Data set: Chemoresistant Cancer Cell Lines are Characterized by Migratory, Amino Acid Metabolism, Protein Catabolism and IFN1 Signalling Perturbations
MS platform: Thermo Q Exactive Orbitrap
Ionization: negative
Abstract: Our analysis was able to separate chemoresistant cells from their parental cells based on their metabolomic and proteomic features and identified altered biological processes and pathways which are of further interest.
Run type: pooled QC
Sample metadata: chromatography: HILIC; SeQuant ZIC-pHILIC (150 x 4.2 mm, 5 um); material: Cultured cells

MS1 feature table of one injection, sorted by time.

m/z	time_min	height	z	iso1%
98.9335	0.62	2.9e6	-	-
294.7993	0.68	3.8e5	-	-
205.8663	0.95	5.2e5	-	-
100.9853	1.15	6.7e5	-	-
203.8140	1.21	4.0e5	-	-
98.9335	1.79	3.2e6	-	-
412.6263	1.89	4.0e5	-	-
186.9053	1.98	4.4e5	-	-
205.8669	2.24	6.5e5	-	-
203.8687	2.24	6.1e5	-	-
100.9853	2.54	5.9e5	-	-
294.7992	2.56	4.4e5	-	-
514.3247	2.95	3.4e6	1	25
332.1734	2.97	7.0e5	1	25
587.2006	2.97	5.1e5	-	-
865.5002	2.99	1.3e6	1	57
843.5155	2.99	5.9e5	-	-
819.5156	3.00	3.4e6	1	53
795.5152	3.00	1.2e6	1	48
567.5559	3.00	7.7e5	-	-
845.5294	3.00	5.5e5	-	-
585.2031	3.00	4.2e5	-	-
747.5159	3.02	3.1e6	-	-
745.5006	3.02	2.3e6	-	-
771.5156	3.02	1.5e6	1	59
287.1424	3.02	1.4e6	2	32
797.5307	3.02	1.2e6	1	44
793.4980	3.02	8.9e5	1	48
817.5008	3.02	6.1e5	1	71
583.5238	3.02	4.9e5	-	-
743.4845	3.02	4.3e5	1	61
571.1794	3.03	2.1e6	1	26
563.5598	3.03	2.0e6	1	9
492.5933	3.03	1.7e6	-	-
561.5617	3.03	1.6e6	-	-
465.3048	3.03	1.4e6	1	39
494.5915	3.03	1.3e6	-	-
280.1345	3.03	1.0e6	-	-
799.5462	3.03	9.0e5	-	-
475.2886	3.03	7.3e5	-	-
652.4923	3.03	7.2e5	-	-
909.5470	3.03	7.1e5	1	38
581.5250	3.03	6.7e5	-	-
559.5643	3.03	6.7e5	-	-
769.5001	3.03	6.3e5	1	47
488.5975	3.03	5.7e5	-	-
666.0590	3.03	5.6e5	1	61
551.4307	3.03	4.8e5	-	-
887.5610	3.05	2.5e6	1	47
883.5323	3.05	2.1e6	1	50
274.1259	3.05	1.6e6	-	-
800.5446	3.05	1.0e6	1	60
848.5416	3.05	8.6e5	1	58
812.5427	3.05	8.0e5	-	-
489.2763	3.05	5.8e5	-	-
284.2168	3.05	4.5e5	-	-
496.5895	3.05	4.3e5	-	-
802.5593	3.06	1.8e6	1	48
272.1189	3.06	1.4e6	-	-
859.5325	3.06	1.4e6	1	50
758.4966	3.06	1.3e6	1	50
824.5441	3.06	1.3e6	1	55
810.5256	3.06	6.6e5	-	-
911.5628	3.06	6.0e5	-	-
392.7602	3.06	6.0e5	2	59
915.5951	3.06	6.0e5	-	-
732.4808	3.06	5.7e5	1	40
913.5776	3.06	5.4e5	-	-
367.3571	3.06	4.9e5	-	-
650.4948	3.06	4.8e5	-	-
325.1657	3.06	4.5e5	2	54
832.5091	3.06	4.0e5	-	-
379.7522	3.06	3.8e5	-	-
788.5404	3.08	2.4e6	1	49
833.5162	3.08	2.4e6	1	68
760.5116	3.08	2.3e6	1	46
748.5231	3.08	1.5e6	1	47
746.5073	3.08	1.0e6	-	-
814.5559	3.08	7.4e5	-	-
784.5112	3.08	7.3e5	-	-
393.7667	3.08	3.8e5	-	-
365.3414	3.09	1.5e6	1	27
490.5952	3.09	1.3e6	-	-
337.3103	3.09	7.7e5	-	-
655.4203	3.09	6.5e5	-	-
857.5159	3.09	5.7e5	1	64
1175.7733	3.09	5.6e5	-	-
367.7291	3.09	5.1e5	-	-
838.5559	3.09	5.1e5	-	-
569.4415	3.09	4.1e5	-	-
535.2815	3.11	3.1e6	1	38
303.7648	3.11	2.4e6	-	-
259.1110	3.11	1.8e6	-	-
305.7629	3.11	1.5e6	-	-
365.7316	3.11	7.0e5	-	-
763.5041	3.11	6.4e5	-	-
238.1078	3.11	5.9e5	-	-
315.7310	3.11	4.9e5	-	-
203.8686	3.12	7.8e5	-	-
205.8667	3.12	7.5e5	-	-
